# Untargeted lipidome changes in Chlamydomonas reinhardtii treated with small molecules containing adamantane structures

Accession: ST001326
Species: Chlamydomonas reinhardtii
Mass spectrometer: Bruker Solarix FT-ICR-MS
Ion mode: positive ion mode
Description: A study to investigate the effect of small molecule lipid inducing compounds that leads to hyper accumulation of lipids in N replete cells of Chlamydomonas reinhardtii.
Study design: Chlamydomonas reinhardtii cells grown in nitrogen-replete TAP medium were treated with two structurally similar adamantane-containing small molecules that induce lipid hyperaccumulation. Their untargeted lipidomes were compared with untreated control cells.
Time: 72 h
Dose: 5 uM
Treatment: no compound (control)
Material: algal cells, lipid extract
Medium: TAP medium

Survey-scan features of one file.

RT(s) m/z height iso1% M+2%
1626 1455.441 3.6e6 - -
1626 367.763 1.7e6 - -
1627 872.547 4.9e6 - -
1627 894.577 2.7e6 60 -
1627 894.519 2.4e6 - -
1628 244.870 4.9e6 - -
1628 1641.979 2.2e6 - -
1628 1674.974 1.9e6 - -
1630 1640.969 2.4e6 - -
1630 871.466 7.9e6 59 -
1631 1454.437 4.2e6 - -
1631 1923.931 3.1e6 - -
1632 422.346 3.1e6 18 -
1633 818.694 4.3e6 58 -
1634 367.788 6.9e6 26 -
1634 792.585 5.7e6 67 -
1634 367.320 4.0e6 - -
1634 422.848 1.8e6 - -
1634 818.629 3.1e6 - -
1634 844.527 2.9e6 73 -
1635 761.482 6.0e6 - -
1635 646.754 2.0e6 - -
1635 647.225 1.8e6 - -
1636 732.526 2.8e6 - -
1636 1649.772 1.9e6 - -
1636 912.684 2.2e6 - -
1636 776.539 1.8e6 57 -
1637 1456.449 2.6e6 - -
1637 1658.853 1.8e6 65 -
1638 792.629 5.9e6 - -
1638 1697.370 1.8e6 - -
1638 435.353 5.7e6 - -
1638 871.403 4.3e6 - -
1638 897.748 3.5e6 - -
1638 913.776 1.9e6 - -
1639 422.331 8.1e6 56 -
1639 776.586 1.8e6 64 -
1640 896.655 4.4e6 71 -
1640 1658.978 2.9e6 91 66
1640 818.577 2.7e6 - -
1640 819.607 1.8e6 - -
1640 422.359 3.1e6 53 -
1640 1698.373 2.0e6 108 -
1640 913.756 1.9e6 - -
1640 894.489 1.8e6 - -
1640 886.735 1.7e6 - -
1641 1940.619 4.6e6 - -
1641 435.366 4.1e6 53 -
1641 435.854 2.9e6 - -
1641 912.774 2.6e6 - -
1641 938.787 1.9e6 68 -
1641 897.593 1.8e6 - -
1641 911.754 1.8e6 - -
1642 896.744 5.0e6 - -
1642 793.632 2.5e6 35 -
1642 1048.869 5.8e6 71 -
1642 1649.909 5.1e6 121 99
1642 1048.811 4.2e6 84 35
1642 1048.759 2.2e6 - -
1642 734.681 1.9e6 - -
1643 871.551 8.0e6 - -
1643 1649.764 2.4e6 - -
1643 1635.357 2.4e6 - -
1643 1640.976 1.9e6 - -
1643 1049.663 1.8e6 46 -
1643 1649.384 1.7e6 102 -
1644 896.590 2.9e6 - -
1644 818.605 1.9e6 - -
1644 1609.350 2.3e6 109 -
1644 1049.762 2.0e6 - -
1645 1022.857 5.2e6 73 31
1645 1022.789 3.8e6 76 34
1645 783.491 3.6e6 - -
1645 783.777 3.1e6 - -
1645 872.406 2.6e6 - -
1645 1636.363 2.6e6 - -
1645 1022.655 2.4e6 73 -
1645 1022.739 2.3e6 87 -
1645 1050.875 2.0e6 - -
1646 761.574 8.2e6 - -
1646 1048.659 2.2e6 - -
1646 785.712 1.9e6 - -
1646 1932.257 5.1e6 - -
1646 260.904 1.7e6 - -
1647 367.319 1.9e6 - -
1648 1642.993 5.4e6 98 -
1648 1643.847 2.4e6 - -
1648 1642.468 1.8e6 88 -
1649 787.639 6.7e6 - -
1649 711.535 2.3e6 34 -
1650 663.423 2.1e6 - -
1650 734.385 1.8e6 - -
1651 1944.841 2.9e6 - -
1651 724.702 2.4e6 46 -
1652 391.857 5.1e6 - -
1652 367.284 3.5e6 - -
1652 940.804 1.9e6 - -
1652 761.552 4.9e6 - -
1652 1923.961 3.0e6 - -
1652 423.868 2.4e6 - -
